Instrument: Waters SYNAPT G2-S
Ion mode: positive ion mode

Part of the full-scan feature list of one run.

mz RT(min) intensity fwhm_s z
301.074 0.24 4.9e2 29 -
309.178 0.24 2.1e2 26 -
116.951 0.40 3.4e2 18 -
143.041 0.59 8.2e2 20 -
164.929 0.67 3.4e3 25 -
244.078 0.73 3.0e3 16 -
277.088 0.73 2.7e3 21 -
164.920 0.73 2.0e3 20 -
118.061 0.73 2.0e3 16 -
134.081 0.73 1.8e3 12 -
146.081 0.73 1.8e3 24 -
196.963 0.73 8.6e2 32 -
227.101 0.79 3.8e3 12 -
231.144 0.79 3.6e3 29 -
217.153 0.79 3.6e3 21 -
128.070 0.79 3.2e3 12 -
146.117 0.79 3.0e3 12 -
195.075 0.79 2.8e3 20 -
187.107 0.79 2.8e3 12 -
345.063 0.79 2.5e3 32 -
155.081 0.79 2.1e3 16 -
249.152 0.79 1.8e3 29 -
148.060 0.79 1.7e3 17 -
197.090 0.79 1.6e3 20 -
169.133 0.79 1.5e3 17 -
186.075 0.79 1.4e3 20 -
361.073 0.79 1.4e3 20 -
241.128 0.79 1.2e3 20 -
226.068 0.87 3.3e3 13 -
201.073 0.87 2.0e3 13 -
255.094 0.87 1.8e3 21 -
265.085 0.87 8.6e2 20 -
225.068 0.93 3.4e3 12 -
226.118 0.93 2.7e3 17 -
173.055 0.93 1.7e3 20 -
261.987 0.93 1.2e3 16 -
418.129 0.93 1.1e3 16 -
129.017 0.93 1.0e3 12 -
180.051 1.01 3.3e3 12 -
262.091 1.01 1.2e3 16 -
197.005 1.01 1.2e3 20 -
308.084 1.01 8.6e2 23 -
111.007 1.01 8.5e2 20 -
284.074 1.01 7.5e2 23 -
243.043 1.01 5.5e2 44 -
212.053 1.07 3.6e3 28 -
101.059 1.07 3.1e3 16 -
157.013 1.07 2.9e3 16 -
224.066 1.07 1.9e3 20 -
167.069 1.07 1.7e3 25 -
185.102 1.07 1.2e3 20 -
229.097 1.07 1.0e3 45 -
397.108 1.07 1.0e3 28 -
174.148 1.07 5.9e2 20 -
254.082 1.07 5.6e2 23 -
247.107 1.15 3.7e3 20 -
327.078 1.15 3.7e3 12 -
389.130 1.15 3.6e3 25 -
175.107 1.15 3.5e3 15 -
129.102 1.15 3.4e3 20 -
303.068 1.15 3.3e3 28 -
157.060 1.15 3.0e3 20 -
168.029 1.15 2.8e3 20 -
203.049 1.15 2.6e3 12 -
172.060 1.15 2.3e3 12 -
349.137 1.15 1.6e3 15 -
350.121 1.15 1.4e3 15 -
230.080 1.15 1.3e3 15 -
354.128 1.15 1.1e3 25 -
255.073 1.21 3.3e3 25 -
211.107 1.21 2.5e3 20 -
181.096 1.21 2.3e3 28 -
261.082 1.21 2.3e3 25 -
325.051 1.21 2.3e3 28 1
185.065 1.21 2.2e3 33 -
231.083 1.21 2.0e3 33 -
442.104 1.21 2.0e3 16 -
270.108 1.21 1.6e3 16 -
236.016 1.21 1.3e3 15 -
295.085 1.21 1.1e3 28 -
167.080 1.21 7.2e2 15 -
230.138 1.26 3.0e3 15 -
121.064 1.26 2.8e3 15 -
184.096 1.26 2.5e3 23 -
142.122 1.26 2.2e3 15 -
136.931 1.26 1.7e3 57 -
267.076 1.26 1.4e3 15 -
241.030 1.26 3.8e2 25 -
137.059 1.34 2.6e3 16 -
185.042 1.34 1.8e3 12 -
217.015 1.34 1.5e3 16 -
182.043 1.34 1.3e3 16 -
143.001 1.34 1.2e3 16 -
342.079 1.34 8.1e2 20 -
185.128 1.34 3.5e2 16 -
104.070 1.40 2.9e3 16 -
149.022 1.40 2.4e3 23 -
253.114 1.40 2.4e3 21 -
143.081 1.40 2.3e3 13 -
311.122 1.40 1.9e3 20 -
